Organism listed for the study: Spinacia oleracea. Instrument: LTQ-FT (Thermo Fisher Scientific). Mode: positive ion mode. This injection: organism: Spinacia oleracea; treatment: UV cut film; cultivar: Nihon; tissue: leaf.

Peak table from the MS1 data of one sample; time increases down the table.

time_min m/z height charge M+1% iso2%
13.11 235.181 5.3e4 1 17 -
13.20 235.181 5.6e4 - - -
13.30 284.099 1.2e5 1 9 -
13.42 323.070 4.4e4 2 23 -
13.44 235.181 5.4e4 - - -
13.60 655.171 5.3e4 1 20 -
13.66 235.181 6.0e4 - - -
13.76 235.181 6.2e4 - - -
13.88 731.467 6.1e4 - - -
13.98 627.116 5.4e4 - - -
13.98 627.259 4.1e4 - - -
14.01 731.300 5.8e4 3 83 -
14.01 626.972 5.7e4 - - -
14.01 731.801 4.3e4 - - -
14.01 627.402 3.3e4 - - -
14.01 731.132 3.3e4 - - -
14.01 334.161 3.2e4 - - -
14.19 235.181 6.8e4 - - -
14.28 648.175 3.5e4 - - -
14.31 235.181 7.7e4 - - -
14.50 235.181 7.6e4 1 17 -
14.75 235.181 7.5e4 1 16 -
14.81 402.197 4.4e4 1 20 -
14.84 582.277 3.5e4 - - -
14.99 235.181 8.0e4 1 16 -
15.09 690.032 3.5e4 - - -
15.09 373.171 3.4e4 - - -
15.14 207.112 4.3e4 1 15 -
15.17 166.086 7.4e4 1 10 -
15.17 207.113 5.2e4 1 12 -
15.20 207.113 7.6e4 1 8 -
15.20 166.086 6.8e4 1 11 -
15.23 235.181 7.8e4 - - -
15.26 651.453 4.4e4 - - -
15.26 651.253 3.9e4 - - -
15.38 384.115 5.2e4 - - -
15.78 235.181 8.6e4 - - -
15.78 729.210 4.2e4 1 31 -
16.12 235.181 8.0e4 - - -
16.22 235.181 9.0e4 - - -
16.31 281.160 5.2e4 - - -
16.50 235.181 8.7e4 - - -
16.53 394.165 5.1e4 1 13 -
16.58 645.251 6.6e4 1 31 -
16.86 465.202 1.0e5 1 19 -
16.94 346.161 6.5e4 3 44 -
16.97 380.033 4.3e4 - - -
17.00 460.091 3.2e4 1 25 -
17.03 517.229 5.0e4 1 26 -
17.34 235.181 1.0e5 - - -
17.34 965.280 7.0e4 1 44 -
17.42 307.806 3.1e5 3 48 -
17.42 298.463 1.0e5 3 32 -
17.42 461.206 5.1e4 - - -
17.42 656.945 3.3e4 - - -
17.42 656.745 3.2e4 - - -
17.42 540.613 3.2e4 1 15 -
17.59 205.097 1.4e5 1 9 -
17.64 791.895 6.2e4 - - -
17.67 633.517 5.2e5 1 4 -
17.67 633.717 4.2e5 - - -
17.67 633.316 3.4e5 1 18 -
17.67 633.918 3.2e5 - - -
17.67 634.118 1.3e5 - - -
17.67 235.181 1.0e5 - - -
17.67 791.644 5.5e4 2 65 -
17.91 774.244 4.1e4 1 24 -
18.01 791.294 3.5e4 2 90 -
18.07 657.167 6.5e4 1 36 -
18.22 1118.726 3.2e4 1 66 -
18.29 833.237 8.6e4 1 36 -
18.44 235.181 1.1e5 - - -
18.58 340.829 1.8e6 3 44 -
18.58 331.485 4.7e5 3 46 -
18.58 510.740 2.6e5 2 43 -
18.58 496.725 1.2e5 2 42 -
18.58 235.181 9.7e4 1 21 -
18.58 170.414 6.8e4 - - -
18.58 691.046 4.7e4 - - -
18.58 552.838 3.8e4 - - -
18.58 345.161 3.7e4 3 48 -
18.58 341.160 3.7e4 3 48 -
18.58 614.265 3.6e4 - - -
18.63 408.180 4.2e5 1 14 -
18.63 951.262 4.3e4 1 40 -
18.63 965.280 4.2e4 1 43 -
18.65 607.203 4.5e4 1 27 -
18.68 235.181 1.0e5 - - -
18.74 800.522 4.1e4 - - -
18.74 349.694 3.3e4 - - -
18.76 1048.389 2.3e6 3 180 -
18.76 524.525 1.8e5 - - -
18.76 524.359 1.6e5 3 71 -
18.76 1157.090 1.3e5 3 140 -
18.76 349.585 7.0e4 - - -
18.76 1258.668 6.5e4 - - -
18.76 524.191 6.4e4 - - -
18.76 1258.870 6.3e4 - - -
18.76 1258.469 5.6e4 - - -
18.76 349.807 5.0e4 - - -
